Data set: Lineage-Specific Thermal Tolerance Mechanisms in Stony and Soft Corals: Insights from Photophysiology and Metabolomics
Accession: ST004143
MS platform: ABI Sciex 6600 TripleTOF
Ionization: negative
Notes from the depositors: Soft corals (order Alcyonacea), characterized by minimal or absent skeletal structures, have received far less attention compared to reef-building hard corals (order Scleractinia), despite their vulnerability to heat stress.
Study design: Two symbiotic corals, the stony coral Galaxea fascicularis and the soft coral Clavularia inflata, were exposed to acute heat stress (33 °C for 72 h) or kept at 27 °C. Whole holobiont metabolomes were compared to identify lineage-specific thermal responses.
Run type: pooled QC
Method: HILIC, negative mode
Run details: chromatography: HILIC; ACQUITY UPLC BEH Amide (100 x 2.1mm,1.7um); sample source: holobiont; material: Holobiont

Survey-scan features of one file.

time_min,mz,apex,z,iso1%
1.04,621.382,6.8e3,-,-
1.04,725.521,5.3e3,-,-
1.04,997.546,4.7e3,-,-
1.04,184.133,4.6e3,-,-
1.04,721.493,4.6e3,-,-
1.04,924.589,4.2e3,-,-
1.04,464.134,3.9e3,-,-
1.04,171.137,3.4e3,-,-
1.04,269.209,3.4e3,-,-
1.04,754.565,3.3e3,-,-
1.04,798.554,3.3e3,-,-
1.04,318.071,3.1e3,-,-
1.05,882.580,3.2e4,1,49
1.05,241.071,1.5e4,-,-
1.05,858.596,1.4e4,1,46
1.05,910.610,1.4e4,1,81
1.05,830.567,1.3e4,1,60
1.05,802.548,1.1e4,1,48
1.05,870.550,7.7e3,1,75
1.05,293.174,6.5e3,-,-
1.05,572.267,6.4e3,-,-
1.05,837.473,5.4e3,-,-
1.05,898.578,5.1e3,-,-
1.05,922.572,5.0e3,-,-
1.05,778.567,4.9e3,-,-
1.05,928.663,4.8e3,-,-
1.05,125.060,4.8e3,-,-
1.05,357.204,4.7e3,-,-
1.05,908.595,4.5e3,-,-
1.05,814.549,4.4e3,-,-
1.05,810.639,4.3e3,-,-
1.05,485.226,4.1e3,-,-
1.05,790.548,3.9e3,-,-
1.05,727.280,3.2e3,-,-
1.05,381.261,2.8e3,-,-
1.06,912.623,2.5e4,-,-
1.06,97.029,2.0e4,-,-
1.06,795.507,1.0e4,-,-
1.06,916.604,8.2e3,1,48
1.06,286.089,8.1e3,-,-
1.06,862.605,6.5e3,-,-
1.06,926.610,6.1e3,-,-
1.06,362.102,5.5e3,-,-
1.06,834.575,4.9e3,-,-
1.06,782.604,4.6e3,-,-
1.06,175.007,3.9e3,-,-
1.06,340.065,3.8e3,-,-
1.06,309.203,3.4e3,-,-
1.06,959.561,3.2e3,-,-
1.06,527.249,3.2e3,-,-
1.08,169.014,2.3e4,-,-
1.08,324.037,1.4e4,-,-
1.08,171.048,1.2e4,-,-
1.08,244.079,5.2e3,-,-
1.08,273.220,3.4e3,-,-
1.08,256.234,3.2e3,-,-
1.08,219.174,3.1e3,-,-
1.09,872.561,7.0e3,-,-
1.09,506.271,6.9e3,-,-
1.09,566.211,6.3e3,-,-
1.09,182.998,5.8e3,-,-
1.09,453.245,5.7e3,-,-
1.09,221.059,5.5e3,-,-
1.09,911.571,4.5e3,-,-
1.09,172.024,4.1e3,-,-
1.09,237.088,3.9e3,-,-
1.09,428.114,3.8e3,-,-
1.09,154.050,3.3e3,-,-
1.09,681.336,2.9e3,-,-
1.10,271.224,1.0e4,-,-
1.10,913.627,9.3e3,1,71
1.10,900.626,6.7e3,-,-
1.10,217.094,6.5e3,-,-
1.10,366.097,5.5e3,-,-
1.10,844.587,5.3e3,1,74
1.10,596.438,4.4e3,-,-
1.10,291.074,4.4e3,-,-
1.10,475.225,4.3e3,-,-
1.10,222.076,3.9e3,-,-
1.10,247.132,3.6e3,-,-
1.10,159.029,3.5e3,-,-
1.10,294.070,2.9e3,-,-
1.10,223.029,2.8e3,-,-
1.10,315.083,2.6e3,-,-
1.11,245.032,2.4e4,-,-
1.11,239.052,2.2e4,-,-
1.11,566.324,1.6e4,-,-
1.11,839.491,1.4e4,1,52
1.11,177.033,1.3e4,-,-
1.11,553.174,7.7e3,-,-
1.11,407.123,5.7e3,-,-
1.11,190.086,5.3e3,-,-
1.11,868.584,5.1e3,-,-
1.11,874.574,4.7e3,-,-
1.11,195.076,4.6e3,-,-
1.11,790.538,4.6e3,-,-
1.11,337.133,4.6e3,-,-
1.11,359.111,4.1e3,-,-
1.11,125.928,4.0e3,-,-
1.11,317.089,3.9e3,-,-
1.11,655.329,3.7e3,-,-
1.11,122.024,3.4e3,-,-
1.11,194.045,3.2e3,-,-
1.11,150.022,2.9e3,-,-
1.11,349.033,2.9e3,-,-
1.11,182.044,2.8e3,-,-
1.11,83.013,2.4e3,-,-
1.12,562.310,3.7e4,1,28
1.12,565.209,2.2e4,-,-
1.12,395.142,1.4e4,1,24
1.12,231.066,1.0e4,-,-
1.12,346.096,5.4e3,-,-
1.12,873.571,3.8e3,-,-
1.12,350.093,3.0e3,-,-
1.12,149.036,3.0e3,-,-
1.12,250.114,2.9e3,-,-
1.13,188.001,2.0e4,-,-
1.13,171.076,9.4e3,-,-
1.13,72.993,3.9e3,-,-
1.14,206.021,2.6e4,-,-
1.14,278.102,1.4e4,-,-
1.14,208.019,9.1e3,-,-
1.14,137.060,7.9e3,-,-
1.14,228.122,5.8e3,-,-
1.14,137.034,4.2e3,-,-
1.14,169.085,3.9e3,-,-
1.14,600.289,3.0e3,-,-
1.14,245.090,3.0e3,-,-
1.14,147.029,2.6e3,-,-
1.14,332.192,2.4e3,-,-
1.15,367.209,3.0e4,1,21
1.15,403.258,8.6e3,-,-
1.15,327.994,3.1e3,-,-
1.15,600.200,2.7e3,-,-
1.17,405.273,4.2e4,1,23
1.17,242.063,3.3e4,-,-
1.17,290.074,2.1e4,-,-
1.17,292.120,1.9e4,-,-
1.17,815.490,1.3e4,1,36
1.17,713.246,1.1e4,1,33
1.17,237.032,1.1e4,-,-
1.17,305.105,8.8e3,-,-
1.17,300.038,6.8e3,-,-
1.17,325.048,6.4e3,-,-
1.17,515.128,4.9e3,-,-
1.17,408.114,4.4e3,-,-
1.17,220.063,3.7e3,-,-
1.17,220.145,3.6e3,-,-
1.17,349.234,3.4e3,-,-
1.17,357.205,3.2e3,-,-
1.18,813.475,3.3e4,1,49
1.18,207.043,7.5e3,-,-
1.18,594.338,6.1e3,-,-
1.18,192.029,4.9e3,-,-
1.18,254.067,3.2e3,-,-
1.19,215.102,7.7e3,-,-
1.19,100.003,7.6e3,-,-
1.19,725.352,5.8e3,-,-
1.19,233.153,5.8e3,-,-
1.19,281.112,5.8e3,-,-
1.19,612.235,5.7e3,-,-
1.19,593.349,3.7e3,-,-
1.19,336.093,3.6e3,-,-
1.19,637.259,3.2e3,-,-
1.20,817.508,3.2e4,1,50
1.20,844.578,8.7e3,1,54
1.20,148.039,8.1e3,-,-
1.20,785.445,5.3e3,-,-
1.20,755.286,4.7e3,-,-
1.20,309.095,4.7e3,-,-
1.20,237.084,3.8e3,-,-
1.20,347.218,3.4e3,-,-
1.20,496.157,2.9e3,-,-
1.21,791.492,4.4e4,1,49
1.21,89.024,4.0e4,-,-
1.21,771.510,3.0e4,-,-
1.21,124.039,1.7e4,-,-
1.21,208.061,1.5e4,-,-
1.21,261.054,1.2e4,-,-
1.21,231.068,1.2e4,-,-
1.21,769.489,1.1e4,1,36
1.21,789.476,9.9e3,1,50
1.21,494.172,9.7e3,1,29
1.21,99.925,9.1e3,-,-
1.21,141.055,7.5e3,-,-
1.21,204.066,5.0e3,-,-
1.21,209.057,4.0e3,-,-
1.21,150.055,3.3e3,-,-
1.21,139.039,3.2e3,-,-
1.21,323.111,3.2e3,-,-
1.21,147.028,2.9e3,-,-
1.21,481.152,2.9e3,-,-
1.22,510.168,2.6e4,1,31
1.22,787.460,4.8e3,-,-
1.22,380.057,4.2e3,-,-
1.22,178.050,4.1e3,-,-
1.22,779.494,3.8e3,-,-
1.22,219.003,3.4e3,-,-
1.22,293.209,3.1e3,-,-
1.22,363.177,2.9e3,-,-
1.23,429.111,2.9e4,1,20
1.23,199.132,2.6e4,1,14
1.23,118.022,2.1e4,-,-
1.23,358.118,1.5e4,-,-
1.23,254.101,1.1e4,-,-
1.23,554.160,1.1e4,-,-
1.23,581.169,1.0e4,-,-
1.23,379.147,7.0e3,-,-
1.23,217.143,6.2e3,-,-
1.23,621.430,5.0e3,-,-
1.23,119.023,4.5e3,-,-
1.24,743.491,3.7e4,1,48
1.24,277.089,1.5e4,-,-
1.24,796.514,7.7e3,-,-
1.24,265.094,6.9e3,-,-
1.24,567.310,6.7e3,-,-
1.24,274.090,4.1e3,-,-
1.24,203.033,3.6e3,-,-
1.24,755.487,3.6e3,-,-
1.24,333.081,3.4e3,-,-
1.25,413.176,1.2e4,-,-
1.25,186.040,8.4e3,-,-
1.25,408.110,6.4e3,-,-
1.25,480.156,5.9e3,-,-
1.25,170.995,5.5e3,-,-
1.25,247.077,4.2e3,-,-
1.25,117.928,3.9e3,-,-
1.25,652.261,3.2e3,-,-
1.25,477.278,2.9e3,-,-
1.27,291.194,1.6e4,-,-
1.27,273.184,6.9e3,-,-
1.27,991.558,6.5e3,-,-
1.27,141.018,6.4e3,-,-
1.27,373.198,3.2e3,-,-
1.27,79.957,2.9e3,-,-
1.28,548.293,3.1e4,1,33
1.28,218.029,1.1e4,-,-
1.28,305.105,9.0e3,-,-
1.28,203.071,5.1e3,-,-
1.28,914.620,4.3e3,-,-
1.28,369.087,3.8e3,-,-
1.28,583.181,3.0e3,-,-
1.28,969.520,2.6e3,-,-
1.29,246.075,2.3e4,-,-
1.29,761.445,2.1e4,1,51
1.29,347.183,1.4e4,1,22
1.29,257.057,1.2e4,-,-
1.29,438.126,4.2e3,-,-
1.29,606.151,3.5e3,-,-
1.30,365.194,3.6e4,1,25
1.30,136.006,1.7e4,-,-
1.30,738.447,1.7e4,1,40
1.30,411.234,7.7e3,-,-
1.30,251.100,5.2e3,-,-
1.30,876.589,4.6e3,-,-
1.30,245.053,4.2e3,-,-
1.30,905.481,3.9e3,-,-
1.30,763.036,3.5e3,-,-
1.30,818.577,2.9e3,-,-
1.30,761.026,2.6e3,-,-
1.31,264.086,4.0e4,-,-
1.31,214.070,3.2e4,1,12
1.31,163.017,2.9e4,-,-
1.31,267.060,2.6e4,-,-
1.31,287.085,1.7e4,-,-
1.31,453.146,1.2e4,1,29
1.31,285.071,1.1e4,-,-
1.31,98.024,8.3e3,-,-
1.31,140.034,6.3e3,-,-
1.31,175.022,5.6e3,-,-
1.31,711.340,5.1e3,-,-
1.31,359.110,4.9e3,-,-
1.31,438.133,4.8e3,-,-
1.31,352.081,4.7e3,-,-
1.31,219.174,2.5e3,-,-
1.31,852.608,2.4e3,-,-
1.32,403.131,2.1e4,-,-
1.32,394.120,1.5e4,1,25
1.32,366.093,9.8e3,-,-
1.32,115.039,5.9e3,-,-
1.32,270.076,4.5e3,-,-
1.32,229.057,3.6e3,-,-
1.32,168.029,3.4e3,-,-
1.32,127.998,3.3e3,-,-
1.32,474.256,2.6e3,-,-
1.32,83.013,2.4e3,-,-
1.33,737.445,4.0e4,-,-
1.33,223.071,2.8e4,-,-
1.33,138.055,1.0e4,-,-
1.33,265.098,8.6e3,-,-
1.33,407.120,5.4e3,-,-
1.33,477.288,3.7e3,-,-
1.33,909.559,3.5e3,-,-
1.33,175.007,3.5e3,-,-
1.33,218.012,3.2e3,-,-
1.33,377.149,2.7e3,-,-
1.34,580.319,2.7e4,1,36
1.34,269.076,2.2e4,1,16
1.34,258.060,2.0e4,1,18
1.34,281.069,5.7e3,-,-
1.34,262.068,5.6e3,-,-
1.34,294.135,4.7e3,-,-
1.34,746.499,3.7e3,-,-
1.34,287.161,3.7e3,-,-
1.34,428.111,3.0e3,-,-
1.34,227.200,3.0e3,-,-
1.36,1076.579,1.7e4,-,-
1.36,166.050,1.4e4,-,-
1.36,572.167,1.2e4,1,29
1.36,747.511,1.1e4,-,-
1.36,991.570,1.0e4,-,-
1.36,235.046,8.4e3,-,-
1.36,578.305,4.0e3,-,-
1.36,253.095,3.9e3,-,-
1.36,804.548,3.9e3,-,-
1.36,864.480,2.7e3,-,-
1.36,121.029,2.6e3,-,-
1.36,968.511,2.1e3,-,-
1.37,331.189,2.0e4,1,21
1.37,344.060,7.8e3,-,-
1.37,911.585,5.7e3,-,-
1.38,419.163,3.3e4,-,-
1.38,309.204,9.7e3,-,-
1.38,811.558,9.1e3,-,-
1.38,397.183,6.7e3,-,-
1.38,408.119,5.8e3,-,-
1.38,407.252,4.3e3,-,-
1.38,350.203,4.2e3,-,-
1.38,914.576,3.9e3,-,-
1.38,151.043,3.7e3,-,-
1.38,992.594,3.7e3,-,-
1.38,350.090,3.3e3,-,-
1.38,904.548,3.3e3,-,-
1.38,155.070,2.6e3,-,-
1.39,341.084,2.2e4,-,-
1.39,268.080,1.8e4,-,-
1.39,810.567,1.2e4,-,-
1.39,255.046,1.0e4,-,-
1.39,581.201,7.0e3,-,-
1.39,392.208,6.8e3,-,-
1.39,391.135,5.8e3,-,-
1.39,272.127,5.6e3,-,-
1.39,407.126,4.8e3,-,-
1.39,623.336,4.6e3,-,-
1.39,188.027,3.7e3,-,-
1.39,184.060,3.2e3,-,-
1.39,808.557,3.1e3,-,-
1.39,900.576,2.9e3,-,-
1.40,813.542,3.5e4,1,52
1.40,786.522,3.0e4,1,49
1.40,277.094,6.5e3,-,-
1.40,796.548,6.4e3,1,59
1.40,863.477,5.3e3,-,-
1.40,449.133,3.5e3,-,-
1.41,383.204,1.8e4,1,21
1.41,420.164,7.1e3,-,-
1.41,360.104,4.6e3,-,-
1.41,496.251,3.2e3,-,-
1.41,186.112,3.0e3,-,-
1.41,219.101,2.7e3,-,-
1.42,405.132,4.0e4,-,-
1.42,736.530,4.0e4,1,48
1.42,279.072,2.2e4,-,-
1.42,866.557,1.9e4,1,52
1.42,185.043,1.6e4,-,-
1.42,749.529,1.1e4,-,-
1.42,395.239,1.1e4,-,-
1.42,237.111,9.4e3,-,-
1.42,99.008,9.2e3,-,-
1.42,297.080,6.9e3,-,-
1.42,784.508,6.2e3,-,-
1.42,329.173,5.8e3,-,-
1.42,283.152,5.5e3,-,-
1.42,1027.573,3.3e3,-,-
1.43,1075.575,3.1e4,-,-
1.43,1049.559,2.1e4,-,-
1.43,772.507,2.1e4,1,60
1.43,799.525,1.9e4,1,53
1.43,681.343,1.3e4,1,33
1.43,324.064,8.8e3,-,-
1.43,1077.582,7.7e3,-,-
1.43,375.214,7.6e3,-,-
1.43,1073.559,7.6e3,1,75
1.43,169.094,7.2e3,-,-
1.43,1051.569,6.7e3,-,-
1.43,811.530,6.1e3,-,-
1.43,812.535,5.6e3,-,-
1.43,563.317,5.4e3,-,-
1.43,848.562,4.6e3,-,-
1.43,211.059,3.4e3,-,-
1.43,360.224,2.8e3,-,-
1.44,122.975,8.5e3,-,-
1.44,623.327,7.8e3,-,-
1.44,286.092,6.6e3,-,-
1.44,395.167,5.0e3,-,-
1.44,599.293,4.5e3,-,-
1.44,575.188,3.6e3,-,-
1.46,322.068,2.4e4,-,-
1.46,233.040,1.8e4,-,-
1.46,349.086,1.6e4,-,-
